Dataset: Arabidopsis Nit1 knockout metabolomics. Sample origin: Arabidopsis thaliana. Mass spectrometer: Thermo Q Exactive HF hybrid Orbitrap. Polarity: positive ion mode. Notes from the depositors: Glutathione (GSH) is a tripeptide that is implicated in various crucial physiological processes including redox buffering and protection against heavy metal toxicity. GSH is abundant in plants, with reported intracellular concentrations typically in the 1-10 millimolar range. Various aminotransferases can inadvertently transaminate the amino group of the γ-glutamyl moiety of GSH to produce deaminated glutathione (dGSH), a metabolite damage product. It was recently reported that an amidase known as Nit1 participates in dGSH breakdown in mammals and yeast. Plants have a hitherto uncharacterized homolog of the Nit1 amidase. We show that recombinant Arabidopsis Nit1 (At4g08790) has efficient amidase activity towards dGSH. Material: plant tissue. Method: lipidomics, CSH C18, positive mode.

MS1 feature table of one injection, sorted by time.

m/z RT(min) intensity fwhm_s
870.567 7.43 6.9e5 2
856.550 7.43 5.9e5 3
841.926 7.43 5.0e5 2
167.034 7.43 4.3e5 2
153.641 7.43 4.2e5 2
208.307 7.43 3.4e5 3
597.546 7.44 1.5e6 3
304.210 7.45 9.4e5 2
635.502 7.45 5.4e5 2
630.599 7.45 4.6e5 2
1000.759 7.47 1.1e6 4
573.489 7.47 6.4e5 3
951.515 7.47 3.3e5 4
784.660 7.48 2.7e6 5
716.641 7.48 2.0e6 3
681.604 7.48 6.4e5 4
721.597 7.49 3.0e6 4
1026.776 7.49 1.8e6 3
870.697 7.49 1.1e6 4
575.504 7.49 9.8e5 3
1031.731 7.49 5.3e5 4
789.616 7.49 5.2e5 4
163.133 7.50 1.8e6 79
828.649 7.50 4.8e5 3
645.544 7.50 8.5e5 7
144.175 7.50 4.9e5 8
640.589 7.51 8.2e5 4
519.478 7.52 2.4e6 4
541.460 7.52 5.0e5 4
692.657 7.52 1.2e6 4
714.639 7.52 8.1e5 4
129.102 7.52 5.1e5 28
646.547 7.52 3.4e5 7
647.460 7.53 3.0e6 4
214.146 7.53 3.9e5 3
620.577 7.54 2.0e6 4
131.163 7.54 1.9e6 16
595.473 7.55 3.6e5 4
131.163 7.55 1.5e6 2
680.599 7.56 1.0e6 4
688.623 7.57 3.5e6 4
744.594 7.57 4.5e5 4
878.707 7.59 7.7e5 4
436.343 7.59 6.5e5 12
856.726 7.59 6.1e5 4
785.586 7.59 4.2e5 5
413.267 7.60 2.4e6 9
780.631 7.60 7.5e5 9
684.651 7.60 6.2e5 4
706.634 7.60 5.3e5 3
317.115 7.60 5.0e5 9
216.923 7.61 4.8e5 9
226.952 7.62 6.2e5 10
130.162 7.62 3.8e5 22
214.148 7.63 3.4e5 11
675.570 7.64 3.8e5 3
847.644 7.65 3.6e6 3
842.689 7.65 2.6e6 4
854.665 7.65 1.6e6 4
876.647 7.65 6.8e5 3
425.378 7.65 6.0e5 4
666.605 7.65 6.0e5 3
671.561 7.65 5.4e5 3
383.368 7.65 4.5e5 3
670.615 7.65 4.1e5 3
908.734 7.65 3.8e5 2
722.600 7.65 3.7e5 7
663.455 7.65 3.4e5 7
635.578 7.65 3.3e5 3
214.102 7.66 1.3e6 20
214.032 7.66 3.9e5 7
217.969 7.66 3.8e5 4
587.505 7.67 4.5e5 3
653.588 7.67 3.3e5 3
850.631 7.68 3.7e6 4
872.619 7.68 8.7e5 5
899.605 7.68 6.4e5 4
558.525 7.68 5.9e5 3
716.642 7.68 5.7e5 4
551.424 7.68 3.2e5 3
751.640 7.68 3.1e6 4
151.076 7.68 1.6e6 4
775.628 7.68 1.0e6 5
192.163 7.68 7.8e5 4
766.653 7.68 6.6e5 4
192.414 7.68 4.7e5 4
192.169 7.68 4.6e5 4
532.441 7.68 3.4e5 15
550.418 7.68 3.3e5 3
194.122 7.69 3.6e5 7
750.631 7.69 3.5e5 7
413.802 7.70 3.7e5 3
522.562 7.71 1.5e6 4
908.718 7.71 1.5e6 3
789.595 7.71 1.5e6 5
886.736 7.71 1.3e6 4
492.406 7.71 3.2e5 6
613.572 7.73 1.5e6 3
409.384 7.73 6.8e5 3
279.153 7.73 6.7e5 8
769.489 7.73 5.7e5 9
546.526 7.73 5.0e5 4
892.244 7.73 4.8e5 3
882.030 7.73 4.6e5 3
893.246 7.73 4.4e5 3
772.614 7.73 3.9e5 6
630.599 7.73 8.0e5 3
214.071 7.73 3.3e5 3
325.221 7.74 4.5e5 13
653.564 7.75 9.7e5 3
279.146 7.76 3.9e5 20
198.177 7.76 3.2e5 7
633.544 7.76 1.1e6 4
628.589 7.76 4.7e5 4
593.552 7.76 3.5e5 3
216.923 7.77 6.5e5 6
226.952 7.78 6.2e5 8
646.593 7.78 5.7e5 5
144.175 7.78 5.6e5 35
835.644 7.81 3.2e6 4
830.689 7.81 1.9e6 4
784.550 7.81 8.7e5 7
395.368 7.81 6.7e5 4
414.270 7.81 6.1e5 7
722.647 7.81 3.8e5 4
534.423 7.82 4.9e5 4
214.034 7.83 3.7e5 20
214.149 7.84 3.5e5 7
690.639 7.86 1.5e6 4
1002.775 7.86 1.4e6 2
575.505 7.86 1.0e6 2
769.487 7.86 5.6e5 6
536.439 7.86 5.0e5 4
397.384 7.87 3.5e6 3
710.667 7.87 2.0e6 5
854.665 7.87 9.3e5 3
680.657 7.87 8.4e5 4
782.646 7.87 8.0e5 5
436.343 7.87 5.3e5 19
1032.840 7.87 5.1e5 5
1007.729 7.87 4.9e5 3
214.145 7.87 3.9e5 7
425.290 7.87 3.6e5 2
130.161 7.87 3.6e5 9
236.168 7.88 2.1e6 65
194.121 7.89 3.6e5 7
597.489 7.89 1.0e6 4
595.473 7.89 9.9e5 4
681.660 7.89 3.7e5 4
747.609 7.90 5.2e5 6
813.571 7.90 4.2e5 5
846.697 7.90 3.4e5 3
732.648 7.91 8.5e5 6
878.707 7.91 3.7e5 3
814.573 7.91 3.6e5 2
749.624 7.92 4.8e5 7
1037.794 7.92 4.2e5 9
784.662 7.93 7.5e5 4
226.568 7.93 6.6e5 4
227.068 7.93 5.2e5 4
891.238 7.93 4.2e5 4
957.273 7.94 1.6e6 4
226.561 7.94 1.1e6 4
226.811 7.94 1.0e6 4
227.061 7.94 8.9e5 4
226.818 7.94 6.4e5 4
227.311 7.94 5.2e5 4
733.653 7.94 3.6e5 4
227.318 7.94 3.2e5 4
933.273 7.94 1.3e6 4
789.618 7.94 5.6e5 4
132.139 7.94 4.9e5 32
129.102 7.95 5.4e5 24
279.146 7.95 3.3e5 14
323.197 7.97 3.8e5 6
213.231 7.98 3.6e5 4
214.954 7.98 3.4e5 3
216.923 7.99 5.3e5 8
922.733 8.00 2.6e6 4
413.267 8.00 2.6e6 8
842.665 8.00 5.5e5 4
317.115 8.00 5.1e5 9
1038.798 8.00 3.9e5 6
878.521 8.01 6.5e5 4
247.167 8.01 5.7e5 252
214.146 8.01 3.7e5 13
214.071 8.02 4.6e5 11
214.112 8.02 3.3e5 5
900.751 8.02 2.1e6 5
558.560 8.02 8.2e5 3
135.084 8.02 3.3e5 14
862.693 8.03 1.4e6 3
623.682 8.03 1.1e6 4
867.649 8.03 7.7e5 3
637.698 8.03 3.8e5 3
722.646 8.03 3.8e5 3
409.384 8.04 3.2e5 4
214.148 8.05 3.6e5 10
142.004 8.05 3.2e5 9
819.628 8.06 2.9e6 5
670.637 8.06 2.2e6 5
784.662 8.06 9.9e5 4
715.547 8.06 9.8e5 5
823.643 8.06 8.8e5 7
883.037 8.06 5.6e5 3
161.887 8.06 3.6e5 5
625.578 8.07 3.8e6 4
818.688 8.07 3.0e6 4
663.534 8.07 1.9e6 6
383.368 8.07 1.3e6 4
160.648 8.07 9.5e5 3
151.889 8.07 5.8e5 4
160.652 8.07 5.7e5 3
197.081 8.07 5.4e5 3
160.899 8.07 3.8e5 3
151.893 8.07 3.7e5 3
669.615 8.08 7.4e5 4
716.551 8.09 4.2e5 6
214.109 8.09 3.4e5 5
712.682 8.10 3.4e5 4
705.518 8.11 7.5e5 6
824.647 8.11 4.5e5 7
749.624 8.13 4.3e5 5
849.659 8.14 4.5e5 3
844.704 8.14 3.6e5 4
830.664 8.15 4.5e5 4
708.630 8.15 3.3e5 4
216.923 8.16 6.1e5 6
547.510 8.17 6.7e5 5
413.267 8.18 2.5e6 6
317.115 8.19 6.0e5 6
226.952 8.20 6.8e5 7
716.653 8.20 3.8e6 3
191.071 8.20 1.0e6 5
967.266 8.20 5.3e5 4
436.343 8.20 4.2e5 10
703.602 8.20 3.9e5 3
698.646 8.20 3.4e5 4
966.264 8.21 5.0e5 4
130.162 8.22 3.5e5 14
214.071 8.22 3.2e5 10
214.148 8.23 4.1e5 6
595.472 8.24 6.9e5 3
846.295 8.24 6.8e5 3
720.652 8.24 4.4e5 3
279.178 8.24 3.8e5 57
214.109 8.24 3.6e5 2
409.384 8.24 3.2e5 5
532.440 8.24 4.0e5 22
214.034 8.24 3.8e5 19
597.489 8.25 3.6e6 4
599.503 8.25 7.0e5 4
765.510 8.25 4.8e5 3
694.636 8.26 5.2e5 3
596.476 8.26 3.4e5 3
765.010 8.27 3.2e5 3
615.536 8.28 1.3e6 4
194.121 8.28 4.0e5 12
569.436 8.28 3.9e5 4
401.290 8.28 1.9e6 3
698.645 8.28 1.6e6 3
681.620 8.28 1.1e6 2
878.663 8.28 7.1e5 3
768.723 8.28 6.7e5 3
883.038 8.28 5.1e5 3
699.595 8.28 5.0e5 3
876.709 8.28 4.7e5 3
492.405 8.28 4.7e5 7
338.342 8.28 4.5e5 12
853.633 8.28 4.4e5 3
208.172 8.28 3.5e5 4
924.745 8.28 3.5e5 2
551.426 8.28 3.2e5 4
553.441 8.30 2.7e6 5
425.378 8.30 2.1e6 4
391.336 8.30 1.4e6 4
407.368 8.30 1.2e6 4
177.164 8.30 1.1e6 6
663.609 8.30 1.1e6 4
134.359 8.30 9.6e5 5
203.180 8.30 9.0e5 6
413.321 8.30 7.9e5 5
699.648 8.30 7.5e5 3
134.362 8.30 6.4e5 4
231.211 8.30 5.9e5 4
134.107 8.30 5.9e5 6
595.490 8.30 5.4e5 4
325.290 8.30 5.0e5 6
445.383 8.30 4.8e5 4
769.728 8.30 4.3e5 4
134.110 8.30 4.3e5 5
457.384 8.30 4.2e5 5
134.610 8.30 3.5e5 4
335.274 8.30 3.5e5 4
268.219 8.31 1.5e6 5
444.376 8.31 4.8e5 6
724.662 8.31 4.1e5 4
214.145 8.31 3.9e5 7
279.146 8.32 4.4e5 12
191.180 8.32 3.3e5 5
859.724 8.33 1.6e6 5
217.195 8.33 3.6e5 4
189.164 8.33 3.3e5 3
698.662 8.34 2.8e6 3
179.165 8.34 6.9e5 4
341.321 8.34 5.1e5 3
179.170 8.34 4.7e5 4
477.446 8.34 4.4e5 3
179.415 8.34 3.6e5 4
381.352 8.34 3.5e5 4
149.133 8.34 3.2e5 4
749.624 8.35 1.4e6 4
586.557 8.35 4.2e5 3
214.032 8.35 3.7e5 25
327.305 8.35 3.3e5 3
721.627 8.35 4.1e6 3
858.721 8.35 2.7e6 5
863.675 8.35 1.6e6 4
860.726 8.35 5.3e5 5
771.605 8.35 5.2e5 3
737.601 8.36 7.6e5 3
871.575 8.36 4.9e5 3
676.604 8.37 2.9e6 4
850.619 8.37 1.4e6 3
766.651 8.37 1.1e6 6
868.038 8.37 6.9e5 3
652.568 8.37 5.6e5 3
884.735 8.37 5.3e5 3
279.142 8.37 4.1e5 55
698.588 8.38 1.3e6 4
889.690 8.38 3.8e5 3
867.536 8.39 5.9e5 3
1031.291 8.41 1.8e6 4
1008.292 8.41 1.7e6 4
245.066 8.41 1.6e6 3
1007.290 8.41 1.6e6 4
245.315 8.41 1.5e6 3
245.565 8.41 1.4e6 3
981.399 8.41 1.0e6 3
981.372 8.41 9.5e5 3
245.074 8.41 9.2e5 3
245.324 8.41 9.1e5 3
245.815 8.41 8.7e5 3
245.573 8.41 8.5e5 4
409.383 8.41 8.2e5 7
965.254 8.41 7.0e5 3
1050.358 8.41 5.6e5 3
245.823 8.41 5.2e5 3
714.656 8.43 7.0e5 5
869.665 8.45 1.3e6 4
756.994 8.45 3.6e5 3
864.707 8.46 2.2e6 4
279.153 8.46 7.0e5 4
658.615 8.48 3.6e5 3
696.688 8.48 1.3e6 4
718.670 8.48 9.7e5 3
214.071 8.48 3.8e5 39
708.688 8.48 3.6e5 3
279.146 8.49 3.5e5 26
214.109 8.50 4.2e5 4
230.141 8.50 3.8e5 32
817.612 8.51 3.7e6 5
960.804 8.51 4.6e5 3
795.630 8.52 3.1e6 4
911.654 8.52 9.1e5 4
918.756 8.52 6.4e5 5
130.161 8.52 4.3e5 18
917.735 8.52 3.8e5 4
197.081 8.52 3.4e5 4
840.688 8.53 4.3e5 5
214.145 8.55 3.6e5 24
666.583 8.56 8.5e5 5
240.269 8.56 7.3e5 4
836.730 8.56 3.2e5 4
599.505 8.57 7.4e5 4
597.489 8.57 6.7e5 4
522.562 8.58 4.8e5 4
214.109 8.58 3.3e5 3
766.651 8.61 1.5e6 8
710.646 8.61 6.5e5 3
957.648 8.61 5.5e5 3
436.343 8.61 4.6e5 29
747.608 8.61 4.1e5 7
1016.845 8.61 4.0e5 2
771.606 8.61 3.7e5 3
779.026 8.61 3.6e5 4
338.342 8.61 3.6e5 17
371.241 8.61 3.4e5 19
748.613 8.61 3.3e5 3
663.455 8.61 3.3e5 2
749.622 8.61 3.2e5 7
209.081 8.62 9.6e5 9
779.527 8.64 3.6e5 4
746.002 8.64 3.3e5 4
941.653 8.65 9.6e5 4
851.675 8.65 3.9e5 3
1015.810 8.65 3.5e5 5
675.591 8.67 1.5e6 4
670.636 8.67 7.2e5 4
716.672 8.67 5.8e5 4
